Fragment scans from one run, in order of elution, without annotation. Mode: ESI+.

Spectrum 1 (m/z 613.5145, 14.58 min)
97.0632;1.3%
105.0678;1.1%
164.1109;1.1%
223.1259;2.3%
235.1678;1.2%
263.1606;4.6%
283.2054;1.3%
473.3907;1.4%
474.3928;1.8%
475.4102;1.2%
513.4284;3.6%
610.4872;2.0%
611.4981;21.5%
613.5152;100.0%

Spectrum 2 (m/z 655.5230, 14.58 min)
180.1078;1.7%
209.1035;1.4%
215.8192;1.6%
275.1619;2.4%
297.1742;1.3%
345.2331;3.7%
346.2457;4.0%
347.2554;1.4%
591.4924;1.7%
617.5684;1.3%
623.3220;1.4%
652.4851;1.4%
653.5106;60.0%
655.5228;100.0%

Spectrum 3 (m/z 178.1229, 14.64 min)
119.0473;15.8%
134.0989;8.2%
138.9458;4.8%
151.1021;6.1%
178.1249;100.0%

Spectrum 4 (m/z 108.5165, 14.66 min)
80.9310;17.7%
87.0034;100.0%
88.0022;15.2%
95.0115;7.0%
96.0071;15.2%
98.0110;49.4%

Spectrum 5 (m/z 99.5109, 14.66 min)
88.0026;57.3%
89.0030;12.7%
96.0047;11.1%
97.0086;100.0%
97.0745;12.1%
98.0059;29.0%

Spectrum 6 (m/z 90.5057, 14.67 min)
78.9986;3.9%
79.0147;2.2%
83.9952;7.5%
87.0029;100.0%
87.1186;3.7%
88.0028;98.2%
89.0010;9.0%

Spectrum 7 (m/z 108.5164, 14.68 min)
77.0008;4.5%
77.9962;16.6%
79.9126;6.9%
82.9939;8.8%
86.0043;3.9%
87.0027;100.0%
90.9457;5.1%
93.0077;5.3%
95.0086;4.1%
96.0074;49.3%
98.0116;30.0%
100.0043;4.3%
104.0203;5.0%
107.0144;8.4%

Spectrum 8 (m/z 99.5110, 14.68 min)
74.9334;3.0%
78.9973;9.7%
79.0166;4.8%
84.9435;5.3%
87.0029;47.0%
88.0025;38.0%
89.0002;14.7%
92.9483;3.0%
93.0003;10.2%
96.0075;36.6%
97.0083;100.0%
98.0065;50.7%

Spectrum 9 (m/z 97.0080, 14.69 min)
82.9968;17.5%
83.9950;20.6%
87.0024;100.0%
88.0019;33.5%
90.9474;9.3%
97.0064;12.9%

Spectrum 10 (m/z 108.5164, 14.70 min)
77.9973;18.2%
84.0313;6.4%
87.0020;100.0%
88.0058;8.9%
89.0008;8.1%
95.0099;5.2%
96.0080;96.7%
97.0067;4.5%
98.0123;37.5%
98.9462;3.6%
99.9433;9.2%
104.0326;4.1%
105.0052;7.1%
106.0127;4.1%

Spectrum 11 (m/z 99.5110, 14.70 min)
74.9343;7.5%
78.9968;5.8%
83.0800;7.0%
87.0020;71.9%
88.0025;45.2%
88.9989;16.3%
90.9449;7.3%
93.9129;17.1%
93.9543;6.0%
93.9999;4.5%
96.0088;30.4%
97.0077;100.0%
98.0060;57.0%

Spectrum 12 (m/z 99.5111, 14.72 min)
77.9955;9.3%
78.9951;6.5%
82.9932;7.3%
83.9351;5.5%
87.0025;74.3%
88.0027;67.2%
88.0210;8.9%
88.0399;4.7%
89.0039;11.3%
90.0510;5.7%
92.9468;4.5%
96.0072;19.6%
97.0088;100.0%
98.0068;21.5%

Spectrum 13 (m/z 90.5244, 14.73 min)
77.9960;28.8%
78.9972;3.5%
79.0145;7.6%
80.0149;3.5%
87.0028;100.0%
88.0031;29.8%
88.0216;16.7%
89.0009;11.1%
89.0145;5.5%

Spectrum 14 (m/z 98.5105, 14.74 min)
77.9959;7.9%
78.9997;11.1%
86.9879;22.9%
87.0029;100.0%
88.0028;37.9%
90.9442;8.3%
91.0269;14.2%
91.9972;11.1%
92.9446;5.9%
95.0102;36.4%
96.0076;32.8%
97.0091;36.0%

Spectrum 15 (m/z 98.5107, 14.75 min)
74.9347;5.5%
77.9952;8.2%
86.0027;7.6%
86.9294;6.1%
87.0021;100.0%
88.0030;7.4%
88.0235;17.4%
89.0104;12.1%
90.9455;5.8%
95.0236;8.4%
95.1266;3.2%
96.0067;68.7%
97.0065;25.3%

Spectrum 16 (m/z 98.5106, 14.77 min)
77.9679;4.3%
77.9968;24.1%
78.9964;20.7%
82.9916;7.7%
86.0047;20.4%
87.0022;100.0%
88.0066;40.5%
89.0104;11.7%
90.0070;9.0%
95.0090;6.4%
96.0081;77.9%
97.0081;19.7%

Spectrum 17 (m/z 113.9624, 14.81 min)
90.9458;24.7%
91.0009;1.7%
93.9523;1.5%
99.0057;1.4%
100.9428;6.9%
108.9563;4.8%
112.0129;1.4%
113.9625;100.0%

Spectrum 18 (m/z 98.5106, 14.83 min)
77.9978;9.5%
78.9966;3.4%
82.9960;3.4%
86.0048;5.4%
87.0029;100.0%
87.0873;4.9%
88.0051;12.4%
88.0231;4.0%
89.9958;4.1%
90.9479;4.6%
92.0015;3.4%
95.0077;7.2%
96.0080;79.1%
97.0078;8.7%

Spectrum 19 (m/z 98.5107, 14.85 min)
77.9963;2.5%
78.9949;2.3%
86.0033;5.6%
87.0028;100.0%
87.9955;2.2%
89.9595;2.2%
90.9441;3.2%
96.0078;54.6%
97.0090;7.2%

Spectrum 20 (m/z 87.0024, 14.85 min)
75.0076;23.9%
76.9986;59.4%
84.0114;100.0%
87.0020;21.0%

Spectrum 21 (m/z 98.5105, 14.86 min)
77.9974;13.5%
79.0177;2.0%
82.9945;3.5%
86.0048;6.7%
87.0021;100.0%
88.0031;4.6%
88.0190;2.2%
90.9444;3.7%
95.0104;6.4%
96.0075;67.7%
97.0092;10.2%

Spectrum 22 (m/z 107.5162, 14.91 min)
75.0075;9.0%
76.9135;6.1%
77.1036;5.8%
82.9786;9.3%
84.0141;35.5%
86.0047;100.0%
90.8999;7.6%
93.0199;80.2%
95.0093;16.3%
97.9496;12.5%
98.9486;5.2%

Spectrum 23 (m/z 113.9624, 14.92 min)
90.9453;32.2%
92.9482;0.7%
94.0147;0.7%
100.9419;6.9%
102.9327;0.6%
104.9505;0.8%
108.9576;5.3%
111.0154;1.1%
113.9622;100.0%

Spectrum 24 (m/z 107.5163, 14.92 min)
86.0051;100.0%
93.0200;81.0%
95.0097;51.2%
97.9500;20.8%
99.0160;16.1%
104.0166;20.8%

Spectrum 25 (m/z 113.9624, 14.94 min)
81.0135;0.6%
90.9457;20.6%
93.0195;0.5%
100.9427;8.1%
101.0106;0.6%
102.0086;0.7%
104.0107;1.8%
108.0113;0.6%
108.9576;4.8%
113.9626;100.0%

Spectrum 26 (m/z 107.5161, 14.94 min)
75.0056;13.6%
76.9985;31.9%
82.9803;12.2%
84.0136;100.0%
86.0026;48.8%
86.9996;9.4%
90.8994;8.9%
93.0186;63.9%
95.0103;26.3%
97.0302;15.5%
97.9497;11.7%
99.0134;16.9%
102.0155;16.0%

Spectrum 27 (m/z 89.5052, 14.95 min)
77.9966;12.3%
82.9963;4.2%
86.0045;13.6%
87.0024;100.0%

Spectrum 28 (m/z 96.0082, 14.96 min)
77.0008;4.6%
77.9979;11.1%
81.9403;2.2%
84.0218;3.1%
85.0038;2.3%
86.0068;10.7%
86.9606;2.7%
87.0027;100.0%
90.9458;6.2%
91.9979;2.4%
93.0209;2.1%
94.0106;3.0%
96.0081;41.9%

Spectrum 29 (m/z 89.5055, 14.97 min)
77.9960;7.4%
86.0036;10.0%
87.0027;100.0%
88.0028;3.5%

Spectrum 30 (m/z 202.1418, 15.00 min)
90.9472;22.8%
100.9309;11.7%
118.9414;67.1%
128.9496;32.2%
136.9512;18.4%
158.9606;44.6%
159.9404;25.5%
160.9648;12.2%
176.9709;17.2%
177.9563;100.0%
178.1108;20.7%
179.9796;12.6%
195.0169;15.2%
195.9657;69.0%

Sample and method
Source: Mus musculus
Instrument: maXis
Preparation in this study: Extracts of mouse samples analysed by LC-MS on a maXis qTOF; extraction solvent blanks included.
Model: MUP-uPA
Genotype: Iga knockout
Study: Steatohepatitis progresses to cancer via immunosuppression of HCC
